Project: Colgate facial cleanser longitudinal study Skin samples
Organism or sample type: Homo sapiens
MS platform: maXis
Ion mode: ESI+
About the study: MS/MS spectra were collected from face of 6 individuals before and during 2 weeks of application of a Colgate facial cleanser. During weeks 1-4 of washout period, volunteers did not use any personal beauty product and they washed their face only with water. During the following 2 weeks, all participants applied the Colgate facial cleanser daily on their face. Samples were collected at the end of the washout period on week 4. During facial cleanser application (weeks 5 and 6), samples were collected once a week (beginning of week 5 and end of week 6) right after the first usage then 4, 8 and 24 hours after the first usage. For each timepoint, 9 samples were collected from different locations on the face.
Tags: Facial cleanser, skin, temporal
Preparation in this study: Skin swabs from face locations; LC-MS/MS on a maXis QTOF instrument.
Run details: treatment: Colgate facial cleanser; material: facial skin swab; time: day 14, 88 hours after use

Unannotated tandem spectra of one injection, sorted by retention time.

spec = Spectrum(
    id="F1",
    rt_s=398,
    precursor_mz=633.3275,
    mzs=[633.322,553.425,513.375,514.375,345.241,553.366,321.242,366.297,554.434,283.123,631.413,195.056,338.101,265.101,333.236,309.124,226.008,315.306,125.130,297.251,133.080,281.220,383.295,631.134,314.310,199.094,337.106,234.145],
    intensities=[100.0,8.3,6.5,4.7,2.9,2.6,2.1,2.0,1.6,1.6,1.5,1.4,1.3,1.3,1.3,1.2,1.1,1.1,1.1,1.1,1.0,1.0,1.0,1.0,1.0,1.0,1.0,0.9]
)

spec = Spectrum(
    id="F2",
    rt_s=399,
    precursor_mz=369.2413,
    mzs=[369.242,367.297,367.273,159.117,113.093,311.252,274.221,117.091,367.235,367.334,367.209,268.254,333.277,215.118,261.116,305.248,349.272,295.230,261.219],
    intensities=[100.0,23.6,22.9,10.2,9.0,8.2,7.9,7.7,7.7,6.9,6.7,6.5,6.2,5.8,5.7,5.6,4.5,4.3,2.7]
)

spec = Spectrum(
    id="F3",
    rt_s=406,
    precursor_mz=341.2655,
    mzs=[339.247,99.045,108.088,163.074,249.222,179.105,189.149,135.115,191.151,166.167,205.189,134.106,109.100,305.248,237.179,93.063,181.047,283.268,138.119,295.225,325.140,339.145,277.216,194.163,227.037,125.095,239.233,139.109],
    intensities=[100.0,17.4,17.4,14.0,11.8,10.9,10.9,10.5,10.5,9.8,9.7,9.1,8.9,8.6,8.5,8.3,7.8,7.5,7.4,7.4,7.4,7.4,7.1,6.8,6.2,5.8,5.2,4.9]
)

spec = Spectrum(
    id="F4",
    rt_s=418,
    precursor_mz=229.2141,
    mzs=[229.218,191.187,103.078,89.060,81.065,93.074,121.102,137.135,97.101,101.060,200.165,173.153,187.166,177.145,227.131,98.106,153.056,167.145],
    intensities=[100.0,4.2,4.1,3.0,2.9,2.9,2.7,2.5,2.4,2.4,2.3,2.2,1.9,1.9,1.7,1.4,1.4,1.3]
)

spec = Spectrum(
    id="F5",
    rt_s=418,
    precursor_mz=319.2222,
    mzs=[319.218,133.098,301.256,83.046,302.256,317.199,237.154,197.152,109.097,193.153,316.804,157.096,225.213],
    intensities=[100.0,2.2,2.0,1.8,1.5,1.4,1.1,1.0,1.0,0.9,0.7,0.6,0.6]
)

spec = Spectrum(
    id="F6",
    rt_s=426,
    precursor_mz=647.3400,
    mzs=[647.340,567.448,568.451,527.395,285.274,377.263,133.083,528.406,330.303,299.277,193.047,371.231,177.111,283.171,644.387,283.114,473.351,348.262,483.367,569.459,567.374,199.150,269.246,437.335,307.229,161.128,177.136,241.257],
    intensities=[100.0,30.7,13.5,8.4,5.2,3.7,3.6,3.5,3.3,2.9,2.8,2.6,2.6,2.5,2.4,2.3,2.3,2.2,2.2,2.0,2.0,1.9,1.9,1.8,1.8,1.8,1.8,1.7]
)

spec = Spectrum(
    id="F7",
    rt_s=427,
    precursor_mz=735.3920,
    mzs=[735.392,615.447,616.448,377.265,655.497,239.085,635.460,133.084,656.495,617.459,634.461,732.469,177.112,527.396,378.271,733.450,647.350],
    intensities=[100.0,7.1,3.5,3.0,2.7,1.2,1.1,1.1,1.0,1.0,1.0,0.7,0.7,0.7,0.6,0.5,0.5]
)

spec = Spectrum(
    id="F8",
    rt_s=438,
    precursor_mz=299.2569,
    mzs=[237.220,271.227,299.260,219.208,109.101,238.221,121.100,217.196,97.101,272.231,253.214,235.203,281.246,111.079,107.087,127.113,207.208,137.133,135.114,93.068,129.089,297.282,285.246,179.180,185.155,254.211,181.157,193.157],
    intensities=[100.0,75.9,51.7,28.3,21.0,17.2,16.2,16.2,15.9,15.8,14.9,13.2,11.7,10.1,9.8,9.0,8.3,7.6,7.4,7.3,5.5,5.4,5.3,5.2,4.9,4.5,4.5,4.1]
)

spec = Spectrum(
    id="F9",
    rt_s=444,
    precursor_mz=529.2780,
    mzs=[529.277,449.382,239.150,449.330,89.061,177.110,133.084,319.228,203.089,283.261,355.231,105.071,427.301,409.320,160.138,361.265,222.148,450.377,323.262,425.342,512.392,527.358,87.044,343.232,384.265,295.193,317.241,234.127],
    intensities=[100.0,8.1,4.4,3.8,3.3,3.3,3.2,2.7,2.6,2.5,2.2,2.0,2.0,1.9,1.9,1.8,1.8,1.7,1.6,1.6,1.4,1.4,1.4,1.4,1.4,1.3,1.3,1.2]
)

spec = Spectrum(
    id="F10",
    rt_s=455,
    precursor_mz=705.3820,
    mzs=[705.381,585.429,586.439,625.483,335.250,587.448,703.456,89.058,243.128,625.419,375.289,379.280],
    intensities=[100.0,9.3,1.8,1.7,0.9,0.7,0.7,0.7,0.7,0.6,0.5,0.5]
)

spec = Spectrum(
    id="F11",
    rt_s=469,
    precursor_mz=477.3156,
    mzs=[477.316,397.327,398.326,309.276,399.332,155.028,475.355,213.152,475.300,475.343,149.137,475.387,203.173,97.065,285.130,143.109,193.051,177.048,237.111,193.152,371.326,195.099,460.329,173.134,93.067,417.173,209.082,219.133],
    intensities=[100.0,43.5,9.7,3.8,3.7,3.5,2.7,2.6,2.5,2.4,2.4,1.9,1.9,1.9,1.8,1.7,1.7,1.7,1.6,1.5,1.5,1.5,1.5,1.5,1.4,1.4,1.4,1.4]
)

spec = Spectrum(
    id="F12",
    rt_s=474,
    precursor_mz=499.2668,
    mzs=[499.264,497.364,419.377,381.279,496.352,439.310,423.274,349.146,382.277,263.159,183.209,251.177,89.058,481.368,338.352,355.255,197.130,497.241,111.040,139.107,189.166,195.094,213.103,141.160,496.400,95.088,196.122,215.126],
    intensities=[100.0,71.0,53.2,27.8,24.4,17.2,15.9,15.1,13.7,11.3,10.8,10.6,10.5,10.0,9.8,9.7,9.3,9.2,9.0,8.8,8.8,8.8,8.7,8.5,8.5,8.0,8.0,8.0]
)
